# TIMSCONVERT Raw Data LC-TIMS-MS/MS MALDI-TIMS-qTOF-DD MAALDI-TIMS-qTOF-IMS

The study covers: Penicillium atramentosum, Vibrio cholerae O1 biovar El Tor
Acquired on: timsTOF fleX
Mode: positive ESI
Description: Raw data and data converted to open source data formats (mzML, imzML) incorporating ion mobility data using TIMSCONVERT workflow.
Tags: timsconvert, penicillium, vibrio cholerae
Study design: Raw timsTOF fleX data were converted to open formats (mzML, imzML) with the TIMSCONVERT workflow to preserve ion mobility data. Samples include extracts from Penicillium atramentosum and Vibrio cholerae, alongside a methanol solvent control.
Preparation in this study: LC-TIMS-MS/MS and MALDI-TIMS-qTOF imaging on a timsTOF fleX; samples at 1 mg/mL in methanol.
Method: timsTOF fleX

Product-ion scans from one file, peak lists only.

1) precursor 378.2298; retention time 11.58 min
abundant (above 50% of base peak)	378.233
less abundant (10-50%)	95.087, 133.069, 247.094, 291.153, 296.204, 308.156, 308.161, 321.142, 321.162, 322.165, 350.215, 378.227, 378.230
low abundance (below 10%)	121.104, 165.074, 295.190, 295.201, 308.153, 321.164, 321.167, 322.168

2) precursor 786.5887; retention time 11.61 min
abundant (above 50% of base peak)	133.087, 786.596
less abundant (10-50%)	97.102, 133.091, 171.134, 171.143, 187.113, 199.138, 199.171, 227.232, 582.247, 609.327, 672.399, 707.530, 711.465, 784.572, 784.581, 786.583
low abundance (below 10%)	173.143, 279.241, 352.184, 649.402

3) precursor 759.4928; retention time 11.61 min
abundant (above 50% of base peak)	127.043, 612.334
less abundant (10-50%)	131.162, 158.096, 172.112, 199.135, 295.082, 410.243, 507.264, 535.277, 540.323, 581.352, 593.335, 597.322, 612.342, 612.350, 612.354, 613.332, 627.371, 743.451, 759.492, 759.496

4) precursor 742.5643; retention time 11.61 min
abundant (above 50% of base peak)	742.568
less abundant (10-50%)	133.087, 133.089, 227.204, 740.545, 740.558, 742.564, 742.572
low abundance (below 10%)	102.129, 113.062, 117.089, 118.121, 133.091, 171.141, 227.201, 311.298, 311.304, 459.245, 471.274, 612.334, 653.395, 740.563

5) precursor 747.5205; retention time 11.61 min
abundant (above 50% of base peak)	747.520, 747.528
less abundant (10-50%)	745.508
low abundance (below 10%)	133.089, 274.196, 435.170, 437.259, 469.362, 479.249, 538.386, 564.358, 572.330, 657.372, 672.412, 687.431, 715.433, 745.038, 745.499, 745.577

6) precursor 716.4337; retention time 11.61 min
abundant (above 50% of base peak)	525.303, 716.431, 716.435
less abundant (10-50%)	95.091, 130.161, 136.084, 146.120, 181.088, 256.107, 355.144, 397.194, 482.281, 510.255, 522.323, 525.310, 525.314, 551.318, 586.357, 628.393, 655.432, 667.491, 716.439

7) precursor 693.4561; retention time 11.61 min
abundant (above 50% of base peak)	693.456, 693.460
less abundant (10-50%)	111.118, 113.134, 125.100, 133.067, 167.086, 367.211, 406.185, 469.286, 486.280, 505.344, 619.374, 620.389, 691.443, 691.526, 693.452, 693.464
low abundance (below 10%)	177.129, 437.256, 444.246, 691.518

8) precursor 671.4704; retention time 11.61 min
abundant (above 50% of base peak)	97.102, 97.104, 130.159, 483.368, 483.371, 483.375, 653.468
less abundant (10-50%)	95.084, 97.099, 111.121, 125.096, 135.083, 171.103, 171.105, 397.222, 398.237, 415.229, 415.239, 483.364, 653.460, 653.472, 654.458

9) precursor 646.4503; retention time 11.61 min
abundant (above 50% of base peak)	555.351, 555.358
less abundant (10-50%)	109.065, 219.065, 227.130, 453.284, 479.270, 527.347, 527.362, 553.331, 553.338, 553.346, 554.339, 554.346, 554.353, 555.355, 555.362, 556.353, 556.357, 556.364, 569.404, 597.407

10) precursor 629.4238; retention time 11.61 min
abundant (above 50% of base peak)	379.214, 421.263, 453.288, 495.334, 527.362, 555.362
less abundant (10-50%)	125.098, 139.078, 157.104, 201.098, 379.211, 379.220, 387.198, 421.259, 421.266, 425.216, 437.253, 454.288, 467.221, 495.337, 528.357, 554.335

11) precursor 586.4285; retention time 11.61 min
abundant (above 50% of base peak)	467.307, 586.430
less abundant (10-50%)	100.123, 111.084, 119.090, 191.108, 261.116, 337.161, 365.233, 365.239, 440.265, 440.304, 440.318, 441.263, 467.296, 467.300, 467.303, 467.310, 467.313, 468.308, 468.315, 586.434

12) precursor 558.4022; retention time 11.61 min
abundant (above 50% of base peak)	467.300, 467.303
less abundant (10-50%)	189.092, 281.103, 281.106, 337.167, 337.173, 439.307, 467.296, 467.307, 468.305, 468.308, 468.311
low abundance (below 10%)	139.076, 145.105, 163.115, 207.106, 281.108, 365.230, 365.233, 411.239, 439.304

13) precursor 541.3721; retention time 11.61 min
abundant (above 50% of base peak)	281.106, 337.167
less abundant (10-50%)	145.104, 161.099, 189.094, 191.110, 235.101, 291.161, 365.233, 366.239, 411.242, 439.304, 467.303, 468.305
low abundance (below 10%)	133.103, 135.045, 171.083, 217.091, 309.169, 337.237, 338.169, 439.314

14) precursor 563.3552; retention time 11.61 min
abundant (above 50% of base peak)	563.357, 563.360
low abundance (below 10%)	126.065, 151.076, 197.082, 456.341, 458.348, 487.375, 545.622, 548.424

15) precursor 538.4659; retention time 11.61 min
abundant (above 50% of base peak)	189.092, 291.161, 291.164, 337.167, 365.230, 439.310, 467.307
less abundant (10-50%)	133.105, 147.082, 161.101, 181.050, 189.094, 281.106, 281.108, 337.164, 337.173, 365.233, 365.239, 439.307, 467.300, 467.303, 467.310

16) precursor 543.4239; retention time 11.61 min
abundant (above 50% of base peak)	281.103, 365.236, 366.239, 440.314, 468.305, 468.308, 543.421, 543.428
less abundant (10-50%)	111.046, 135.116, 161.101, 189.094, 189.096, 190.091, 190.095, 208.103, 217.088, 291.161, 292.163, 337.240, 338.241, 440.318

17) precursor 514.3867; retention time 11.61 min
abundant (above 50% of base peak)	514.389
less abundant (10-50%)	107.026, 107.028, 301.144, 497.361, 514.393
low abundance (below 10%)	97.102, 133.091, 151.053, 151.055, 195.080, 195.082, 195.084, 301.147, 303.147, 329.309, 497.358, 497.365, 497.369, 498.363, 499.358, 499.365

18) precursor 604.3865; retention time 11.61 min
abundant (above 50% of base peak)	177.129, 177.132, 604.379, 604.383, 604.387, 604.391
less abundant (10-50%)	124.082, 135.085, 146.112, 163.076, 163.078, 163.080, 177.127, 177.153, 207.108, 235.154, 263.165, 263.168, 475.217, 475.234, 531.303, 587.353

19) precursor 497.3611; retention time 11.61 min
abundant (above 50% of base peak)	107.025, 133.089, 151.053, 151.055, 151.059, 151.063, 153.056, 156.182, 177.111, 198.080, 285.284, 301.147, 463.424, 479.405, 497.369
less abundant (10-50%)	107.026, 153.048, 238.120, 302.154, 303.139, 329.309, 497.361

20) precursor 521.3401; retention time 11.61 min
abundant (above 50% of base peak)	519.347, 521.341
less abundant (10-50%)	521.348
low abundance (below 10%)	135.118, 483.361

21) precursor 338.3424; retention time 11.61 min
abundant (above 50% of base peak)	338.343
less abundant (10-50%)	102.092, 256.264, 338.340
low abundance (below 10%)	95.088, 102.093, 102.097, 111.079, 116.108, 256.261, 256.266, 256.269, 258.269, 298.307, 298.313, 298.315, 299.315

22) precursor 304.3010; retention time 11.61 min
abundant (above 50% of base peak)	304.303
less abundant (10-50%)	133.067, 212.240, 304.298
low abundance (below 10%)	290.197

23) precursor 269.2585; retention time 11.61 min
abundant (above 50% of base peak)	186.224, 186.226
less abundant (10-50%)	96.090, 100.112, 100.114, 102.129, 109.105, 110.105, 114.130, 123.118, 184.211, 186.222, 269.260
low abundance (below 10%)	95.084, 114.133, 184.204, 187.910, 226.257, 269.255

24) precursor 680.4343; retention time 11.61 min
abundant (above 50% of base peak)	311.295
less abundant (10-50%)	95.087, 133.085, 133.091, 137.063, 209.082, 221.142, 311.290, 311.298, 311.301, 312.303, 383.219, 415.268, 476.241, 580.396, 680.434, 680.438, 680.442
low abundance (below 10%)	430.229, 492.293, 680.426

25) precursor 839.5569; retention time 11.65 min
abundant (above 50% of base peak)	130.161, 563.364, 837.489, 837.494, 837.498, 837.503
less abundant (10-50%)	100.114, 121.104, 123.103, 128.080, 129.105, 133.089, 165.111, 193.087, 211.185, 531.361, 541.363, 693.398, 708.429, 765.435, 837.539, 839.562

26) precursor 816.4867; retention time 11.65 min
abundant (above 50% of base peak)	816.490
less abundant (10-50%)	816.481, 816.485, 816.494
low abundance (below 10%)	100.115, 131.073, 133.089, 205.107, 275.134, 523.294, 532.265, 552.324, 608.368, 610.291, 611.459, 627.359, 650.337, 687.414, 739.424, 741.445, 742.478, 755.491

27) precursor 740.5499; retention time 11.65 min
abundant (above 50% of base peak)	171.141, 740.550, 740.554
less abundant (10-50%)	171.139, 171.143, 172.145, 227.201, 227.204, 740.558
low abundance (below 10%)	103.129, 109.103, 119.087, 127.041, 172.136, 172.141, 172.143, 199.173, 227.199, 227.206, 228.208, 492.219, 508.325

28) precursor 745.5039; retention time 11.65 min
abundant (above 50% of base peak)	745.503, 745.512
less abundant (10-50%)	467.300, 520.298, 595.373, 611.381, 611.392, 653.387, 653.399, 667.434, 667.438, 667.442, 667.446, 743.559, 743.602, 745.495, 745.499, 745.508
low abundance (below 10%)	104.107, 380.206, 654.393, 654.401

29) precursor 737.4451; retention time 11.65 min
abundant (above 50% of base peak)	735.428, 737.444
less abundant (10-50%)	118.121, 138.073, 143.110, 151.076, 475.307, 525.317, 563.383, 658.450, 701.469, 722.501, 735.441, 735.501

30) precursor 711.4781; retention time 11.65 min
abundant (above 50% of base peak)	620.373, 620.377, 620.385
less abundant (10-50%)	99.081, 147.063, 434.188, 460.272, 490.240, 490.254, 506.286, 509.234, 566.320, 579.357, 592.384, 608.426, 620.381, 620.389, 621.385, 621.393, 621.397, 639.378, 709.473

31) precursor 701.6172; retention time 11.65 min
abundant (above 50% of base peak)	665.598, 684.612, 701.619
less abundant (10-50%)	105.072, 106.075, 117.072, 118.075, 131.087, 133.089, 201.161, 313.301, 401.352, 665.610, 666.601, 682.522, 683.608, 683.616, 699.541, 699.549
low abundance (below 10%)	123.112, 135.045, 312.297

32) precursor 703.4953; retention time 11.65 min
abundant (above 50% of base peak)	703.500, 703.504
less abundant (10-50%)	703.496
low abundance (below 10%)	96.055, 105.069, 131.086, 165.167, 173.135, 181.050, 237.175, 382.230, 665.598, 665.602, 667.618, 683.612, 684.604, 684.608, 685.617, 685.626, 701.473, 701.548, 701.619

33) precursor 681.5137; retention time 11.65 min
abundant (above 50% of base peak)	171.141, 311.298, 681.523
less abundant (10-50%)	97.102, 100.083, 115.077, 125.063, 171.137, 172.145, 183.140, 200.176, 227.192, 227.204, 312.303, 359.281, 399.345, 607.390, 630.458, 679.404, 679.503, 679.787, 681.510

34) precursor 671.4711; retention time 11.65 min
abundant (above 50% of base peak)	415.232, 415.235, 415.239, 483.375
less abundant (10-50%)	97.102, 109.101, 125.098, 171.108, 227.132, 227.135, 397.222, 397.225, 397.228, 397.232, 398.231, 416.231, 435.186, 483.368, 653.464, 653.468, 654.462, 654.474

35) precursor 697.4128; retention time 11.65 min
abundant (above 50% of base peak)	523.291, 524.293, 697.419
less abundant (10-50%)	152.082, 166.093, 170.092, 339.137, 340.145, 367.174, 367.177, 409.216, 423.240, 435.275, 453.301, 466.248, 523.287, 523.331, 595.319, 624.347, 661.369, 695.467, 695.471

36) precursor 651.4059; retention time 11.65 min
abundant (above 50% of base peak)	651.413
less abundant (10-50%)	649.386, 649.398
low abundance (below 10%)	125.098, 127.077, 217.116, 391.245, 424.271, 467.194, 477.245, 591.423, 615.439, 648.694, 649.459

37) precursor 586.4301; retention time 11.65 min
abundant (above 50% of base peak)	467.303, 586.430, 586.438
less abundant (10-50%)	102.057, 109.067, 183.104, 184.215, 197.118, 207.096, 225.115, 337.164, 337.167, 337.245, 338.239, 365.233, 439.310, 467.296, 467.300, 468.311, 586.422, 586.426, 586.434

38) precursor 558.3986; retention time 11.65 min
abundant (above 50% of base peak)	467.303
less abundant (10-50%)	161.097, 189.094, 337.167, 439.307, 468.308
low abundance (below 10%)	105.072, 119.087, 133.103, 147.082, 190.100, 207.108, 217.088, 281.103, 291.164, 337.242, 365.233, 366.239, 411.242, 440.314, 469.314, 541.378

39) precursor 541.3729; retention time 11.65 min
abundant (above 50% of base peak)	161.099, 189.094, 291.161, 337.167, 337.240, 365.236, 439.310, 467.307
less abundant (10-50%)	119.088, 133.103, 161.101, 189.092, 281.103, 291.164, 337.164, 337.242, 338.172, 365.233, 365.239, 439.314, 440.311, 467.300

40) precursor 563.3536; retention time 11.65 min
abundant (above 50% of base peak)	563.357, 563.360
low abundance (below 10%)	124.047, 151.078, 161.080

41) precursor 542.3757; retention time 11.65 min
abundant (above 50% of base peak)	161.101, 189.096, 291.164, 365.236, 439.307, 467.307
less abundant (10-50%)	119.088, 133.102, 133.105, 147.082, 162.103, 190.097, 207.106, 217.088, 263.168, 281.106, 292.168, 337.170, 337.237, 337.242, 366.236, 440.311

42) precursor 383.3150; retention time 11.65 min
abundant (above 50% of base peak)	383.318
low abundance (below 10%)	95.087, 95.088, 109.103, 138.138, 151.150, 175.081, 238.225, 239.238, 239.240, 239.243, 240.248, 338.337, 338.343, 338.349, 365.324

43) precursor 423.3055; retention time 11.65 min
abundant (above 50% of base peak)	423.312
low abundance (below 10%)	171.122, 389.309

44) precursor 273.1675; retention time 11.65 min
abundant (above 50% of base peak)	273.169
less abundant (10-50%)	111.046, 127.061, 256.127
low abundance (below 10%)	96.922, 239.101

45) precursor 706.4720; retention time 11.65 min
abundant (above 50% of base peak)	133.089, 145.124, 145.126, 464.312
less abundant (10-50%)	101.096, 129.092, 133.087, 147.105, 177.115, 231.194, 251.159, 273.870, 357.214, 408.811, 492.328, 521.301, 571.918, 654.947, 703.672, 703.714, 704.460, 704.473

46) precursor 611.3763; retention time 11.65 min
abundant (above 50% of base peak)	110.036, 437.249
less abundant (10-50%)	184.110, 201.112, 251.127, 279.159, 280.163, 310.173, 380.218, 381.189, 382.202, 436.278, 437.256, 438.258, 479.298, 509.270, 509.280, 539.314, 551.351, 609.350, 609.354, 611.384

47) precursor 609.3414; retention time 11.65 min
abundant (above 50% of base peak)	609.343, 609.347
less abundant (10-50%)	476.282, 541.378, 609.335, 609.350
low abundance (below 10%)	177.117, 177.134, 208.103, 264.174, 538.426, 558.383, 563.334, 575.358, 579.410, 582.095, 607.386

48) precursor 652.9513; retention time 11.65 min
abundant (above 50% of base peak)	101.098, 117.072, 145.124, 200.125, 203.165, 356.241, 364.246, 634.719, 640.429, 642.470, 644.952, 652.951, 652.955
less abundant (10-50%)	99.081, 169.195, 374.258, 467.980, 513.966, 642.474, 642.971, 649.434, 651.421

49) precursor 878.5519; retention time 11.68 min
abundant (above 50% of base peak)	103.078, 108.082, 117.091, 119.088, 127.039, 130.161, 191.105, 195.069, 199.133, 469.215, 508.407, 804.455, 878.540
less abundant (10-50%)	138.103, 246.143, 542.239, 659.326, 739.436, 794.460, 802.507, 876.560, 878.563

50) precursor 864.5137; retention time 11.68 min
abundant (above 50% of base peak)	864.507, 864.512
less abundant (10-50%)	105.069, 105.072, 105.074, 124.075, 137.135, 157.128, 178.121, 180.116, 345.734, 356.787, 436.532, 562.310, 765.536, 770.445, 845.502, 862.533, 862.552, 862.598, 864.502, 864.521

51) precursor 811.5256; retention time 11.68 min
abundant (above 50% of base peak)	720.429, 720.442, 739.424, 739.428, 739.436
less abundant (10-50%)	133.080, 544.272, 563.285, 637.365, 679.408, 692.433, 711.432, 720.434, 739.406, 739.419, 739.432, 740.425, 740.438, 781.476, 811.521, 811.530, 811.535

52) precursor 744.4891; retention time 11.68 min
abundant (above 50% of base peak)	537.308, 611.384, 744.486
less abundant (10-50%)	161.066, 351.109, 538.312, 551.318, 579.364, 611.369, 612.338, 612.385, 625.398, 653.383, 653.391, 654.385, 655.408, 667.446, 668.447, 695.442, 727.462, 728.468, 744.498

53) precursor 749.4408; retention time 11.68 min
abundant (above 50% of base peak)	749.444
less abundant (10-50%)	747.524
low abundance (below 10%)	108.092, 113.048, 117.096, 131.091, 151.076, 342.156, 365.197, 407.285, 577.301, 602.431, 619.326, 649.402, 672.530, 689.413, 716.444, 730.440, 730.508, 747.429, 747.511, 747.554

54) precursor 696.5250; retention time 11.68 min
abundant (above 50% of base peak)	171.141, 696.526, 696.530
less abundant (10-50%)	171.139, 227.204, 227.206, 696.522, 696.535
low abundance (below 10%)	97.102, 127.114, 127.116, 133.087, 172.143, 172.145, 199.167, 199.171, 199.173, 227.201, 228.205

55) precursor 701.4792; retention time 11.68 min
abundant (above 50% of base peak)	701.481, 701.485
less abundant (10-50%)	701.490
low abundance (below 10%)	171.139, 171.141, 227.201, 228.208, 229.199, 311.304, 444.276, 535.277, 535.284, 536.305, 541.356, 551.351, 613.363, 627.359, 684.583, 699.532, 699.536, 699.541, 699.545

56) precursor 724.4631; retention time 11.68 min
abundant (above 50% of base peak)	724.460
less abundant (10-50%)	101.061, 173.123, 187.137, 191.127, 310.223, 517.340, 520.331, 550.865, 644.490, 685.394, 688.442, 704.469, 711.453, 722.437, 724.464, 724.473
low abundance (below 10%)	536.327, 565.350, 642.362, 722.114, 722.509

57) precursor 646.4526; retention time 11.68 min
abundant (above 50% of base peak)	555.355, 556.357
less abundant (10-50%)	161.062, 175.079, 203.071, 203.075, 425.219, 425.291, 425.297, 453.284, 453.288, 453.291, 527.358, 527.362, 528.368, 553.338, 555.347, 555.358, 555.362, 556.361, 556.364
low abundance (below 10%)	453.308

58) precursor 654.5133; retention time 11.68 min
abundant (above 50% of base peak)	654.518
less abundant (10-50%)	311.295, 637.493, 652.406, 654.510
low abundance (below 10%)	111.118, 133.089, 177.117, 187.074, 191.125, 221.142, 265.168, 311.301, 312.300, 312.306, 353.220, 373.167, 449.182, 481.331, 638.483, 638.495, 639.494

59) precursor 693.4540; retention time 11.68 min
abundant (above 50% of base peak)	693.452, 693.456
less abundant (10-50%)	95.085, 109.076, 143.106, 171.145, 227.201, 228.062, 334.162, 354.204, 439.241, 525.303, 546.361, 588.341, 591.339, 591.427, 600.388, 691.435, 693.448, 693.460, 693.464
low abundance (below 10%)	676.429

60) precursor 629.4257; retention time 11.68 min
abundant (above 50% of base peak)	175.079, 379.211, 379.214, 423.208, 425.294, 453.284, 479.270, 555.347, 555.351, 555.358
less abundant (10-50%)	203.073, 293.068, 323.155, 425.219, 454.291, 527.358, 553.334, 553.342, 553.349, 555.355, 555.362, 556.361

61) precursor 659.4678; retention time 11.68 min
abundant (above 50% of base peak)	659.472, 659.476
less abundant (10-50%)	659.468
low abundance (below 10%)	118.128, 123.121, 125.098, 126.102, 181.127, 228.208, 285.110, 382.307, 402.227, 463.271, 469.352, 469.355, 581.405, 581.409, 607.421, 625.425, 641.413, 643.412, 643.452

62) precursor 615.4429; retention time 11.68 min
abundant (above 50% of base peak)	615.447
less abundant (10-50%)	615.443, 615.451
low abundance (below 10%)	101.023, 109.075, 145.092, 179.070, 359.188, 409.223, 421.285, 525.339, 568.379, 581.405, 613.492

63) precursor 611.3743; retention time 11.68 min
abundant (above 50% of base peak)	437.256
less abundant (10-50%)	113.025, 123.044, 124.052, 124.054, 137.078, 137.135, 139.078, 151.070, 295.155, 381.189, 381.195, 382.196, 382.199, 383.200, 417.263, 437.236, 437.253, 437.266, 438.268, 509.273, 537.308
